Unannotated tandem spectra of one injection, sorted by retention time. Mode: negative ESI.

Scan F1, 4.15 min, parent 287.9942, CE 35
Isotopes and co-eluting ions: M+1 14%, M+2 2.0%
- >50%: 59.013
- <5%: 143.951 203.972

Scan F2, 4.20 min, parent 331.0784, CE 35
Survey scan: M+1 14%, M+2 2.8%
- >50%: 87.008
- 5-20%: 89.024

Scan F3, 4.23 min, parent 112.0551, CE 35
- >50%: 41.014
- 5-20%: 40.006 41.998 68.001

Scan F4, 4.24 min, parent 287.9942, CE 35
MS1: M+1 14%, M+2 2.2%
- >50%: 59.013
- <5%: 143.951 203.972

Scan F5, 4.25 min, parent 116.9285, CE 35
- >50%: 71.050 99.925 116.928

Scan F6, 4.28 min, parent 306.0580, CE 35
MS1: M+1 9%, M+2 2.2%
- >50%: 61.988
- <5%: 59.013

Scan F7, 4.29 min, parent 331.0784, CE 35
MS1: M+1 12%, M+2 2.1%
- >50%: 87.008
- 5-20%: 89.024

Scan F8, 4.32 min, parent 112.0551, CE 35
- >50%: 41.014
- 5-20%: 40.006 41.998 68.001

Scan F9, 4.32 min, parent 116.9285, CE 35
- >50%: 99.925 116.928
- 20-50%: 71.050

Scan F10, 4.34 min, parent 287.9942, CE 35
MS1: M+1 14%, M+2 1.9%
- >50%: 59.013
- <5%: 143.951 203.972

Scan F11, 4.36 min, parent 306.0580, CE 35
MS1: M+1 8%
- >50%: 61.988
- 5-20%: 59.013
- <5%: 68.995 112.985

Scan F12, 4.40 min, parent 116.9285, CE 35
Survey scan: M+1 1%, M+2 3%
- >50%: 99.925 116.928
- 20-50%: 71.050

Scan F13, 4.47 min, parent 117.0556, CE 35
- >50%: 99.925
- 5-20%: 71.050 117.055

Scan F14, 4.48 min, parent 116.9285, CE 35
- >50%: 99.925 116.928
- 5-20%: 71.050

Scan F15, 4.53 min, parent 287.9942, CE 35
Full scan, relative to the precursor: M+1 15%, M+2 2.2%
- >50%: 59.013
- <5%: 143.951

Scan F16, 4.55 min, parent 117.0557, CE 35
- >50%: 99.925
- 5-20%: 71.050 117.055

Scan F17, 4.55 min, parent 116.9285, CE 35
- >50%: 99.925 116.928
- 5-20%: 71.050

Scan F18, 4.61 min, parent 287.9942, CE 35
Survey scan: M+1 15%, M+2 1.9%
- >50%: 59.013
- <5%: 143.951 203.972

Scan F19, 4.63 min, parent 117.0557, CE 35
- >50%: 99.925
- 5-20%: 71.050
- <5%: 117.055

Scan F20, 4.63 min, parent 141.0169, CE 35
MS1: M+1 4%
- >50%: 59.013

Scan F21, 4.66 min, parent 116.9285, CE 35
- >50%: 99.925 116.928
- 5-20%: 71.050

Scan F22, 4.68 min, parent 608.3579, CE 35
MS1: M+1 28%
- >50%: 87.008
- 5-20%: 281.248

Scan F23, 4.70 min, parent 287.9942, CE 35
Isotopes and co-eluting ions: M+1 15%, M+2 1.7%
- >50%: 59.013
- <5%: 143.951 203.972

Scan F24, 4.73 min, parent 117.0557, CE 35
- >50%: 99.925
- 5-20%: 71.050
- <5%: 117.055

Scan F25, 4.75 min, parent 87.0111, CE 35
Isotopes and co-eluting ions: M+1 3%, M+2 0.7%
- >50%: 43.019 87.008
- 20-50%: 41.003
- <5%: 59.013

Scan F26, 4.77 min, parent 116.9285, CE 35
- >50%: 99.925 116.928
- 5-20%: 71.050

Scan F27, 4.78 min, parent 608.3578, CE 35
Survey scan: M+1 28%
- >50%: 87.008
- 5-20%: 281.248
- <5%: 112.985

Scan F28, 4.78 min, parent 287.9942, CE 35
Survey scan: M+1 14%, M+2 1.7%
- >50%: 59.013
- <5%: 143.951 203.972

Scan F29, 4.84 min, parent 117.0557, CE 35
- >50%: 99.925
- 5-20%: 71.050
- <5%: 117.055

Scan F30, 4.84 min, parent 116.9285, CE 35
- >50%: 99.925 116.928
- 5-20%: 71.050

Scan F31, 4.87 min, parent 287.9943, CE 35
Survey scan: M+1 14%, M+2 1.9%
- >50%: 59.013
- <5%: 143.951

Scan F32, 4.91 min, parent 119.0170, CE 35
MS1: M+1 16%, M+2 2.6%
- >50%: 59.013

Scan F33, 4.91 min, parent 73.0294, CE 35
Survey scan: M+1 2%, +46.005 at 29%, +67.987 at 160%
- >50%: 73.029
- 5-20%: 44.998

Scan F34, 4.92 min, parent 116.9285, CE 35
- >50%: 99.925 116.928
- 5-20%: 71.050
- <5%: 59.013

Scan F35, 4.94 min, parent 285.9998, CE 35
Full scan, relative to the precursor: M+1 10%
- >50%: 59.013
- <5%: 141.957

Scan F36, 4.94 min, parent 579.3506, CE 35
- >50%: 279.232 280.235
- 20-50%: 281.247
- 5-20%: 78.959 224.068 505.312
- <5%: 168.042 242.079

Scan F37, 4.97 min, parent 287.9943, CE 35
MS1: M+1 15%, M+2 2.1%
- >50%: 59.013
- <5%: 143.951

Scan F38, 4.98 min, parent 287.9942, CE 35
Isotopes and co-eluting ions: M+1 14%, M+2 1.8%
- >50%: 59.013
- 5-20%: 60.017

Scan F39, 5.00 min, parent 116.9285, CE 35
- >50%: 99.925 116.928
- 5-20%: 71.050
- <5%: 59.013

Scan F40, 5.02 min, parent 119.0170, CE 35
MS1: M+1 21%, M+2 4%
- >50%: 59.013

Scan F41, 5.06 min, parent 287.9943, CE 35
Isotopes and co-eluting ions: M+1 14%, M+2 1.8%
- >50%: 59.013
- <5%: 143.951 203.972

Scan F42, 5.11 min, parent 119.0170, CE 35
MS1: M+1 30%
- >50%: 59.013

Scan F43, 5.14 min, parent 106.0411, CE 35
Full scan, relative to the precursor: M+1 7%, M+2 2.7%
- >50%: 45.993 106.041
- 20-50%: 41.014 44.998
- 5-20%: 40.939 46.001 53.944 60.040 63.944 101.881

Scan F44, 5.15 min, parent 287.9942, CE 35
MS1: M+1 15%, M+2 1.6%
- >50%: 59.013
- <5%: 143.951

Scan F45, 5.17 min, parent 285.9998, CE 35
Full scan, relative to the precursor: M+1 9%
- >50%: 59.013
- <5%: 141.957

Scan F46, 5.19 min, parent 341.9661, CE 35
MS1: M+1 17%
- >50%: 68.995 112.985

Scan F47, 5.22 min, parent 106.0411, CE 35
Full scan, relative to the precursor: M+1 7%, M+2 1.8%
- >50%: 45.993 106.041
- 20-50%: 44.998 46.001
- 5-20%: 47.074 59.014 64.900

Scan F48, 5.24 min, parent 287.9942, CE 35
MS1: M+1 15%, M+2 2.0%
- >50%: 59.013
- <5%: 143.951 203.972

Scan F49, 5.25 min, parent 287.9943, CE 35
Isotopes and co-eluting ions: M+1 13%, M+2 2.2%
- >50%: 59.013
- 5-20%: 60.017

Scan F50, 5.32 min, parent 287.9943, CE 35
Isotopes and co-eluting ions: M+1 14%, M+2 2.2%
- >50%: 59.013
- <5%: 143.951

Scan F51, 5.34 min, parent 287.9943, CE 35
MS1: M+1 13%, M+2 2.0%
- >50%: 59.013
- 5-20%: 60.017

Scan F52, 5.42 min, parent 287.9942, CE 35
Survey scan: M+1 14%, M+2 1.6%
- >50%: 59.013
- <5%: 143.951

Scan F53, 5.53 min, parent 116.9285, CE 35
- >50%: 99.925 116.928
- 5-20%: 59.013
- <5%: 71.050

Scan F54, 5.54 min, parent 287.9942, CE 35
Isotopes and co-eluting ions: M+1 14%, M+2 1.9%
- >50%: 59.013
- <5%: 143.951

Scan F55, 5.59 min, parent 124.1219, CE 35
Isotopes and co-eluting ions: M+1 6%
- >50%: 124.121
- 5-20%: 41.998 61.988 66.035 79.957 80.957 82.039 94.029 114.076
- <5%: 40.980 41.003 52.921 85.967

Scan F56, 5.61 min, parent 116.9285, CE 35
- >50%: 99.925 116.928
- <5%: 59.013

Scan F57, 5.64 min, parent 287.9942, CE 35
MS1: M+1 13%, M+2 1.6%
- >50%: 59.013
- <5%: 143.951

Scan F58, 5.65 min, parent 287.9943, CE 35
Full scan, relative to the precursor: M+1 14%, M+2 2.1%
- >50%: 59.013
- 5-20%: 60.017
- <5%: 103.040

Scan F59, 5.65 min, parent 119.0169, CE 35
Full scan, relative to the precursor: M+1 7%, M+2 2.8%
- >50%: 59.013

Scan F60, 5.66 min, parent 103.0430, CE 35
- >50%: 57.034
- 20-50%: 103.040
- <5%: 73.029

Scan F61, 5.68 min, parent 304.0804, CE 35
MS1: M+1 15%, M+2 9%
- >50%: 103.040 178.050
- 20-50%: 134.061
- 5-20%: 112.985
- <5%: 57.034 68.995

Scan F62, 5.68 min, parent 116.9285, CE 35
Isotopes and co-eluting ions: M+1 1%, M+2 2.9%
- >50%: 99.925 116.928
- <5%: 59.013

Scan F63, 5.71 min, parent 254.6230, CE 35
- >50%: 74.024 96.960
- 20-50%: 61.988
- <5%: 68.995

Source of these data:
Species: Homo sapiens
MS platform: Thermo Orbitrap Fusion Lumos Tribrid
Study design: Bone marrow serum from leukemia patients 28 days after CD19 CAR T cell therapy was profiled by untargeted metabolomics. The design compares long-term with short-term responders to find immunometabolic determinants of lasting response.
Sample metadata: clinical group: leukemia, short-term responder to CD19 CAR T therapy; method: HILIC negative; material: bone marrow serum; treatment: CD19 CAR T cell therapy; time: day 28 after CAR T infusion
Dataset: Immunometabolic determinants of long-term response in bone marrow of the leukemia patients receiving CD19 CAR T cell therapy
